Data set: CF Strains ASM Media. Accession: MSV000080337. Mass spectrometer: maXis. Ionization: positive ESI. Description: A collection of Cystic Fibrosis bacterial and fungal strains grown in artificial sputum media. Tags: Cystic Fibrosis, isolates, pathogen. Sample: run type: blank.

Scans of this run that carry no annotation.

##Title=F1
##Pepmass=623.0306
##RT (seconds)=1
167.998;0.10
183.959;0.10
185.955;0.10
285.958;0.11
311.950;0.14
331.954;0.10
351.957;0.18
353.962;0.10
360.110;0.11
393.969;0.15
395.964;0.22
415.971;0.30
435.980;0.10
455.982;0.38
457.976;0.10
475.996;0.22
477.990;0.52
540.006;1.00
540.117;0.09
541.006;0.15
558.018;0.39
623.032;0.98

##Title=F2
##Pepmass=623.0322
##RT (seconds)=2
110.977;0.08
227.985;0.12
245.938;0.10
247.987;0.09
267.948;0.10
287.947;0.09
292.938;0.09
329.955;0.13
333.946;0.09
351.959;0.15
393.972;0.25
411.980;0.08
413.977;0.22
415.969;0.23
457.974;0.10
475.989;0.28
477.988;0.38
496.073;0.08
540.006;1.00
541.014;0.12
558.014;0.36
623.035;0.85

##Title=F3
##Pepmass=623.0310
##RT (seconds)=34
127.989;0.10
204.975;0.10
276.042;0.10
287.941;0.16
288.933;0.12
331.965;0.11
349.966;0.11
351.959;0.26
352.030;0.15
393.966;0.21
395.967;0.18
411.970;0.10
413.973;0.25
414.960;0.13
455.985;0.24
457.979;0.12
475.994;0.20
477.991;0.40
540.004;0.81
541.008;0.15
558.013;0.36
623.032;1.00

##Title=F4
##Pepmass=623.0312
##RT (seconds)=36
215.252;0.10
232.931;0.09
274.933;0.12
289.947;0.11
290.006;0.15
331.967;0.15
351.966;0.12
352.015;0.09
353.952;0.13
393.971;0.23
411.982;0.11
413.975;0.13
416.965;0.13
455.990;0.11
475.996;0.29
477.988;0.61
493.996;0.10
540.005;0.71
540.070;0.11
541.007;0.09
558.016;0.37
623.031;1.00

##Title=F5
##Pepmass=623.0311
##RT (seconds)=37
266.988;0.12
331.958;0.20
352.944;0.15
392.970;0.11
393.966;0.25
413.973;0.19
414.963;0.12
426.026;0.12
433.981;0.15
453.857;0.12
455.990;0.30
457.977;0.12
475.951;0.12
475.994;0.24
477.993;0.51
478.982;0.29
533.470;0.11
540.007;1.00
540.075;0.17
541.000;0.15
558.010;0.52
623.033;0.77

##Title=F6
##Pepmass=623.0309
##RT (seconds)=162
161.041;0.11
168.002;0.10
169.111;0.10
252.939;0.10
264.975;0.12
287.945;0.11
330.033;0.12
331.958;0.14
353.961;0.10
377.849;0.11
393.978;0.13
396.956;0.10
413.980;0.25
415.968;0.20
455.990;0.20
475.990;0.19
476.997;0.10
477.990;0.30
540.000;0.93
541.008;0.14
558.022;0.37
623.029;1.00

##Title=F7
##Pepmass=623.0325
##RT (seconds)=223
248.977;0.11
288.927;0.17
291.932;0.12
311.945;0.10
329.951;0.16
331.952;0.19
336.945;0.11
351.959;0.13
371.956;0.15
393.971;0.21
415.966;0.20
457.014;0.10
457.974;0.15
475.996;0.31
476.994;0.16
478.000;0.18
496.000;0.12
540.003;0.82
541.005;0.16
558.019;0.12
559.012;0.11
623.036;1.00

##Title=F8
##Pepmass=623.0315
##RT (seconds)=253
74.006;0.15
103.009;0.15
125.990;0.20
156.988;0.16
167.019;0.15
215.002;0.15
274.939;0.15
292.923;0.16
315.993;0.15
331.955;0.31
351.960;0.17
393.965;0.30
413.979;0.22
415.970;0.34
455.992;0.33
457.985;0.26
466.672;0.16
475.989;0.43
477.992;0.43
540.009;0.93
558.011;0.74
623.029;1.00

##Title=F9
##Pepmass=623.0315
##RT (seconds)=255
125.993;0.24
145.997;0.15
203.958;0.14
236.996;0.17
245.932;0.21
289.945;0.19
331.949;0.27
371.972;0.19
373.947;0.18
393.972;0.38
413.975;0.18
415.972;0.26
455.986;0.17
475.995;0.24
477.989;0.41
478.990;0.27
500.355;0.20
521.704;0.15
540.007;1.00
541.006;0.32
558.015;0.53
623.032;1.00

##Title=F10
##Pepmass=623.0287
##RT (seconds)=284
110.077;0.12
267.943;0.13
270.002;0.12
346.066;0.11
351.961;0.17
393.975;0.34
395.979;0.12
409.225;0.12
413.970;0.25
415.972;0.14
455.984;0.17
456.984;0.13
457.988;0.20
475.986;0.25
477.991;0.46
532.350;0.12
538.007;0.13
540.005;0.94
543.271;0.12
558.018;0.47
559.092;0.14
623.035;1.00

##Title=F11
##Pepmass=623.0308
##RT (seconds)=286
125.991;0.26
193.924;0.12
227.961;0.11
287.948;0.17
331.952;0.24
351.960;0.16
368.926;0.13
371.979;0.11
393.976;0.15
397.380;0.11
414.969;0.12
415.969;0.21
455.979;0.20
457.980;0.12
468.915;0.11
475.991;0.43
477.991;0.23
537.999;0.11
540.007;0.61
549.511;0.11
558.020;0.19
623.031;1.00

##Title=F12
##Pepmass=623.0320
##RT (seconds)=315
206.972;0.14
211.018;0.12
212.105;0.13
233.957;0.12
352.019;0.18
353.994;0.14
354.881;0.12
393.969;0.16
413.978;0.19
415.967;0.21
416.967;0.18
428.005;0.15
475.989;0.15
477.988;0.41
493.985;0.16
524.199;0.12
540.003;1.00
540.078;0.14
541.104;0.13
558.015;0.23
559.023;0.14
623.034;0.63

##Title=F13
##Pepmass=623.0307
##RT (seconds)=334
105.987;0.15
125.989;0.13
184.137;0.13
206.961;0.13
232.977;0.13
289.949;0.23
348.763;0.15
393.969;0.15
413.976;0.20
415.972;0.27
455.995;0.14
456.996;0.13
457.989;0.15
476.001;0.28
477.988;0.36
540.007;0.86
541.028;0.40
542.026;0.15
558.014;0.27
559.708;0.15
621.418;0.90
623.033;1.00

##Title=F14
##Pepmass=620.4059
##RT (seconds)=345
205.958;0.17
290.003;0.29
291.948;0.23
332.968;0.17
351.956;0.46
352.941;0.16
411.968;0.16
415.010;0.20
415.969;0.18
452.710;0.23
455.987;0.29
457.983;0.35
477.009;0.18
477.986;0.35
540.007;1.00
540.116;0.20
540.998;0.17
553.989;0.16
558.010;0.54
561.034;0.16
571.883;0.17
618.221;0.19

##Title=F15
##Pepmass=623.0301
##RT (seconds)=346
139.105;0.18
257.177;0.20
269.972;0.20
289.015;0.18
306.942;0.19
312.758;0.20
333.943;0.23
373.960;0.18
393.978;0.35
413.983;0.24
414.979;0.22
415.974;0.28
416.958;0.24
475.991;0.26
477.990;0.46
540.005;1.00
541.007;0.31
541.038;0.24
558.013;0.36
619.391;0.18
621.413;0.20
623.032;0.95

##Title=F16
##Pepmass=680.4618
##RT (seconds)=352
104.055;0.18
104.107;0.26
196.075;0.16
318.954;0.19
330.788;0.30
340.794;0.23
408.855;0.16
442.917;0.23
450.855;0.16
455.006;0.22
476.285;0.21
486.867;0.16
506.680;0.21
506.935;0.17
547.086;0.17
555.773;0.17
600.731;0.24
622.023;0.34
623.030;0.25
642.138;0.23
677.692;0.23
680.461;1.00

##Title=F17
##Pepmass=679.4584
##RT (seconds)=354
157.008;0.08
188.078;0.10
253.018;0.10
283.004;0.06
313.050;0.09
398.209;0.06
422.700;0.08
452.888;0.08
477.861;0.08
479.043;0.07
503.022;0.05
508.893;0.06
514.987;0.06
527.102;0.05
545.038;0.06
582.993;0.08
603.849;0.08
608.817;0.08
622.020;0.12
622.053;0.12
669.494;0.06
679.456;1.00

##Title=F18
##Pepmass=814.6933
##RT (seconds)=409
97.104;0.10
115.045;0.12
124.995;0.14
153.040;0.13
184.072;1.00
185.076;0.14
186.074;0.17
213.123;0.11
393.211;0.13
428.668;0.14
452.786;0.11
482.801;0.11
558.838;0.09
596.563;0.09
604.049;0.09
626.996;0.11
627.608;0.16
668.990;0.11
678.639;0.09
796.921;0.10
799.088;0.09
812.065;0.11

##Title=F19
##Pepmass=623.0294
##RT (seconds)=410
185.949;0.16
212.911;0.16
243.931;0.15
269.940;0.17
331.944;0.20
333.946;0.15
351.951;0.27
353.952;0.19
395.959;0.29
396.034;0.17
413.976;0.18
415.972;0.28
435.966;0.17
455.983;0.19
475.990;0.22
477.990;0.33
540.005;0.60
541.008;0.33
558.023;0.38
559.024;0.20
619.365;0.15
623.032;1.00

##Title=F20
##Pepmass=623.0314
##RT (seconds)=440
127.984;0.24
203.955;0.26
208.970;0.24
270.946;0.25
289.942;0.24
291.940;0.27
329.961;0.25
332.957;0.24
351.952;0.24
393.128;0.24
393.986;0.35
412.739;0.30
415.972;0.28
475.994;0.34
477.988;0.75
501.209;0.26
519.984;0.24
540.008;1.00
558.026;0.37
567.181;0.29
621.513;0.26
623.031;0.95

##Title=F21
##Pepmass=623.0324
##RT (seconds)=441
93.071;0.24
125.093;0.21
216.026;0.23
245.956;0.22
269.019;0.23
270.005;0.27
287.149;0.26
393.968;0.49
413.982;0.41
456.980;0.24
475.998;0.35
477.988;0.78
497.021;0.23
540.000;0.66
540.056;0.22
541.001;0.35
558.024;0.32
558.044;0.29
564.090;0.22
602.014;0.25
619.374;0.23
623.032;1.00

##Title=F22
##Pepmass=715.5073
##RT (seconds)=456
97.098;0.12
109.099;0.10
117.093;0.13
120.968;0.12
123.117;0.10
155.069;0.09
164.005;0.09
168.107;0.14
205.189;0.10
245.060;0.09
247.230;0.11
265.261;0.10
282.276;0.10
339.290;0.19
464.164;0.10
480.311;0.09
575.495;0.23
576.510;0.23
577.163;0.12
577.515;1.00
578.522;0.43
612.507;0.10

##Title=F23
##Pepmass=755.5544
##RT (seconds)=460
86.099;0.18
124.998;0.12
135.116;0.12
136.074;0.13
146.981;0.20
159.015;0.12
174.051;0.12
181.983;0.14
184.074;1.00
184.121;0.14
185.134;0.13
201.120;0.11
244.096;0.13
248.103;0.14
311.153;0.14
312.751;0.12
315.121;0.12
315.146;0.14
369.178;0.14
402.944;0.15
416.325;0.15
671.914;0.12

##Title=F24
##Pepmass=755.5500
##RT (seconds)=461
86.094;0.10
109.099;0.10
116.071;0.10
131.004;0.11
151.143;0.10
154.154;0.13
172.105;0.11
173.124;0.10
175.083;0.10
184.074;1.00
184.102;0.10
211.140;0.12
229.129;0.10
315.125;0.12
334.192;0.10
370.956;0.10
371.201;0.10
467.008;0.10
490.172;0.10
577.539;0.11
585.237;0.10
699.481;0.13

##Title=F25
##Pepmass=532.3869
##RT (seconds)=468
138.910;0.35
164.914;0.20
172.998;0.32
176.068;0.34
198.036;0.29
204.023;0.23
206.123;0.41
207.032;0.21
234.134;0.27
251.953;0.25
255.957;0.26
309.206;0.16
312.258;0.34
353.213;0.26
435.298;0.27
438.331;0.15
455.306;0.27
498.023;0.19
516.124;0.26
523.121;0.18
532.392;1.00

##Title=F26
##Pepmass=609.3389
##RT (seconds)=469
95.083;0.10
110.068;0.12
125.131;0.12
161.064;0.12
173.076;0.12
189.025;0.08
204.062;0.09
239.247;0.07
300.106;0.08
311.243;0.09
324.219;0.12
342.775;0.10
361.242;0.11
364.290;0.09
386.980;0.09
427.187;0.10
442.905;0.08
448.074;0.10
458.974;0.07
489.247;0.08
573.314;0.07
609.340;1.00

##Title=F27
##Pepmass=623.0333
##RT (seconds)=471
125.993;0.13
196.967;0.13
206.972;0.13
264.271;0.23
268.996;0.13
276.960;0.13
281.338;0.13
306.937;0.13
351.961;0.22
393.975;0.31
415.955;0.13
427.500;0.18
436.041;0.14
456.000;0.18
457.989;0.22
475.999;0.19
478.987;0.21
540.007;1.00
558.021;0.28
619.455;0.19
621.438;0.17
623.031;0.79

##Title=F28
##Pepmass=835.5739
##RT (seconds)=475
164.027;0.07
171.024;0.10
183.009;0.08
184.075;1.00
185.077;0.09
186.077;0.20
194.073;0.10
286.883;0.09
292.792;0.08
297.234;0.08
299.008;0.07
372.735;0.08
444.936;0.08
481.160;0.07
538.878;0.08
577.515;0.09
617.120;0.08
648.597;0.08
648.643;0.07
649.590;0.08
698.523;0.07
835.575;0.13

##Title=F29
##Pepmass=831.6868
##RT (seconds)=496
66.922;0.06
86.097;0.08
124.998;0.07
146.846;0.08
154.883;0.07
184.013;0.06
184.073;1.00
185.077;0.35
186.081;0.08
197.120;0.08
305.263;0.07
339.288;0.06
343.184;0.07
500.262;0.07
510.204;0.07
522.317;0.07
648.587;0.06
689.642;0.07
690.659;0.09
780.600;0.08
811.669;0.11
829.685;0.09

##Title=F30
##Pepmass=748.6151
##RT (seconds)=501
95.085;0.14
104.110;0.10
105.904;0.10
122.103;0.13
144.863;0.11
184.074;1.00
201.128;0.12
259.279;0.12
265.252;0.14
279.258;0.12
377.227;0.12
456.160;0.12
465.303;0.11
489.327;0.11
575.505;0.14
577.516;0.16
603.544;0.11
604.537;0.17
605.547;0.49
606.597;0.11
665.396;0.12
711.512;0.12
